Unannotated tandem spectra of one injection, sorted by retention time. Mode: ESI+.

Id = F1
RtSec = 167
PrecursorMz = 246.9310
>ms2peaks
120.0589 [100]; 119.0552 [34];
91.0579 [32]; 123.0252 [19];
119.0464 [15]; 145.0179 [14];
127.0737 [13]; 91.0530 [11];
79.9932 [11]; 121.0636 [11]
END

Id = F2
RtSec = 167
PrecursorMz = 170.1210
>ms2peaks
111.0448 [100]; 115.0555 [21];
88.9826 [17]; 154.0653 [15];
65.0463 [14]; 83.0828 [14];
127.0528 [13]; 124.0425 [13];
144.0862 [9]; 128.0603 [8]
END

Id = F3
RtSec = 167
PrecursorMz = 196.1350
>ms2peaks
122.0854 [100]; 123.0940 [42];
151.0868 [32]; 121.0809 [18];
121.0753 [15]; 138.1297 [14];
134.0692 [13]; 93.9867 [10];
77.0366 [9]; 134.0618 [9]
END

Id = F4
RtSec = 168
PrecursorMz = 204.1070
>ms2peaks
122.0625 [100]; 121.0639 [36];
130.0297 [14]; 118.0665 [13];
93.0684 [11]; 145.0828 [10];
80.0517 [10]; 121.0726 [10];
80.0573 [8]; 77.0426 [8]
END

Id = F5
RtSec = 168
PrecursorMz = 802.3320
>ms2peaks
802.3387 [100]; 784.3275 [30];
784.3080 [14]; 785.3386 [10];
214.1445 [6]; 175.0580 [6];
784.3572 [4]; 631.6450 [4];
453.0486 [3]; 609.6853 [3]
END

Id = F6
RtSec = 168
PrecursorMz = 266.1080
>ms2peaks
122.0596 [100]; 185.0559 [67];
185.0881 [38]; 94.0723 [24];
69.0471 [23]; 185.0662 [21];
202.1205 [19]; 140.0373 [19];
170.1266 [17]; 141.0506 [16]
END

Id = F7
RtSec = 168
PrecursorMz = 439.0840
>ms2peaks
273.0839 [100]; 171.0529 [45];
153.0399 [25]; 215.0391 [22];
274.0816 [20]; 274.0909 [18];
385.1835 [14]; 172.0539 [13];
171.0406 [11]; 153.0481 [9]
END

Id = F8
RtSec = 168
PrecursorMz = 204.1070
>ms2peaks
122.0620 [100]; 160.0451 [19];
80.0504 [15]; 91.0562 [14];
121.0633 [8]; 121.0692 [7];
171.1081 [6]; 144.0416 [6];
145.0790 [6]; 117.0570 [6]
END

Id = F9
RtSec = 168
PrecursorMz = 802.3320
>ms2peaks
802.3371 [100]; 784.3205 [33];
785.3115 [7]; 232.1587 [6];
785.3472 [6]; 232.1506 [4];
175.0620 [3]; 214.1397 [3];
157.0531 [2]; 277.1440 [2]
END

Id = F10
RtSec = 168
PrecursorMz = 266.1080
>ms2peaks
122.0603 [100]; 185.0552 [59];
185.0934 [38]; 148.0441 [26];
132.0848 [24]; 205.0968 [18];
148.1167 [18]; 123.0708 [16];
168.0743 [15]; 220.1413 [13]
END

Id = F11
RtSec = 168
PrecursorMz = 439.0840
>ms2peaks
273.0854 [100]; 215.0401 [35];
171.0474 [33]; 99.0320 [19];
153.0415 [19]; 171.0555 [15];
274.0806 [13]; 215.0527 [12];
435.1906 [8]; 282.0572 [8]
END

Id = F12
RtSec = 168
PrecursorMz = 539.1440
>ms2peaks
289.0608 [100]; 231.0184 [16];
213.0091 [11]; 365.1143 [6];
290.0600 [4]; 347.1014 [4];
521.2454 [3]
END

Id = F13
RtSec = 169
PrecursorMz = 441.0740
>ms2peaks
119.0284 [100]; 177.0700 [49];
217.0316 [29]; 177.0806 [21];
101.0156 [16]; 275.0717 [15];
175.0202 [12]; 208.9999 [12];
424.1866 [12]; 189.0394 [11]
END

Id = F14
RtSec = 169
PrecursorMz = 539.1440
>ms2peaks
289.0601 [100]; 231.0182 [25];
289.0732 [21]; 213.0083 [14];
290.0676 [10]; 187.0348 [7];
521.2557 [5]; 522.2453 [4];
347.0985 [4]; 347.1126 [4]
END

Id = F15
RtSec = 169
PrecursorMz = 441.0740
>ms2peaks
119.0287 [100]; 177.0727 [87];
275.0796 [37]; 217.0305 [36];
293.9947 [24]; 198.0906 [17];
145.0459 [15]; 173.0500 [13];
275.0625 [12]; 277.1071 [12]
END

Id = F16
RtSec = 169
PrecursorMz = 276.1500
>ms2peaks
108.0447 [100]; 240.1598 [53];
147.0448 [32]; 258.1714 [31];
140.0713 [22]; 222.1492 [18];
81.0330 [9]; 158.0816 [6];
241.1619 [6]; 81.0396 [5]
END

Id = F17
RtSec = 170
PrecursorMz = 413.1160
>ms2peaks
136.0619 [100]; 162.0405 [99];
204.9829 [61]; 205.9827 [48];
162.0473 [43]; 281.0967 [32];
160.9906 [29]; 136.0707 [19];
104.1069 [18]; 120.0658 [12]
END

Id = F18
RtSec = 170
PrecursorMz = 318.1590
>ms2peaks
214.1416 [100]; 214.1542 [59];
132.0622 [44]; 232.1511 [34];
99.0377 [22]; 215.1475 [21];
96.0463 [20]; 173.0997 [15];
56.0525 [14]; 147.0680 [12]
END

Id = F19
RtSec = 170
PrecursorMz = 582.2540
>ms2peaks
564.2612 [100]; 276.1812 [50];
258.1762 [43]; 222.1458 [39];
240.1623 [34]; 418.0761 [19];
244.1568 [18]; 222.1579 [16];
564.2029 [15]; 112.1171 [15]
END

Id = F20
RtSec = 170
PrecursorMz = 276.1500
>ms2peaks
108.0447 [100]; 240.1597 [55];
147.0443 [41]; 258.1716 [33];
140.0713 [25]; 222.1476 [22];
81.0347 [12]; 241.1645 [9];
158.0833 [9]; 97.0290 [7]
END

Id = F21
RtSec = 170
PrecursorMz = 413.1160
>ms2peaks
162.0400 [100]; 204.9810 [94];
136.0627 [73]; 205.9814 [70];
161.9986 [38]; 204.9939 [30];
205.9940 [25]; 184.0738 [22];
162.0494 [21]; 213.1197 [20]
END

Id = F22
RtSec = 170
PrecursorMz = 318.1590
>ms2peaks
214.1452 [100]; 300.1824 [17];
232.1552 [12]; 132.0655 [11];
132.0740 [7]; 175.0987 [7];
100.1148 [7]; 153.0423 [6];
134.0598 [6]; 96.0506 [6]
END

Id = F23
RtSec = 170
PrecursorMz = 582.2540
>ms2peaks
240.1574 [100]; 258.1711 [72];
240.1719 [66]; 564.2525 [64];
244.1577 [63]; 277.1790 [57];
564.2784 [47]; 402.2291 [41];
384.2021 [38]; 223.1510 [35]
END

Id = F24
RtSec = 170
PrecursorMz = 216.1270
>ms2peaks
144.0805 [100]; 74.0616 [19];
198.0665 [17]; 127.0559 [15];
72.0206 [11]; 160.0356 [10];
102.0580 [8]; 112.0434 [8];
128.0466 [8]; 118.0694 [7]
END

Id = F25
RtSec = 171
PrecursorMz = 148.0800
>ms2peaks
108.0435 [100]; 120.0824 [63];
106.0698 [19]; 121.0831 [18];
107.0786 [17]; 132.0943 [15];
93.0524 [14]; 133.0914 [13];
68.0138 [13]; 93.0360 [12]
END

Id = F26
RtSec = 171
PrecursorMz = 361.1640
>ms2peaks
200.1290 [100]; 270.1114 [50];
307.1664 [47]; 361.1626 [28];
116.0708 [27]; 242.1202 [26];
344.1694 [21]; 170.0903 [20];
280.0880 [19]; 126.0572 [17]
END

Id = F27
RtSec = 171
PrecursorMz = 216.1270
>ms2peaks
144.0817 [100]; 143.0806 [17];
127.0522 [10]; 115.0559 [10];
130.0344 [10]; 143.0703 [10];
127.0592 [7]; 173.1107 [7];
116.0730 [7]; 116.0535 [6]
END

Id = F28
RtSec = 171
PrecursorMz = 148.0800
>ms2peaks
120.0813 [100]; 108.0440 [72];
132.0845 [34]; 118.0718 [23];
77.0481 [20]; 133.0909 [13];
80.0512 [11]; 78.0404 [10];
103.0363 [8]; 80.0448 [8]
END

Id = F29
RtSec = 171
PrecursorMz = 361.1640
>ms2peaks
200.1284 [100]; 218.1405 [20];
164.1062 [17]; 307.1675 [17];
344.1766 [14]; 182.1181 [14];
270.1144 [12]; 126.0554 [11];
201.1331 [11]; 308.1715 [11]
END

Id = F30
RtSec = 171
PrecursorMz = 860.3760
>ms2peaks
860.3767 [100]; 842.3676 [12];
210.1525 [5]; 228.1672 [3];
395.0765 [2]; 843.3977 [2];
211.1544 [2]; 360.1962 [2];
659.2077 [2]; 157.0593 [2]
END

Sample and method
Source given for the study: cover crops
Preparation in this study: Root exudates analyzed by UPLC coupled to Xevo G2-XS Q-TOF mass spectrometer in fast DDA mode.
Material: root exudate
Dataset: CoverCrop RootExudates LCMS/MS DDA
Tags: cover crops
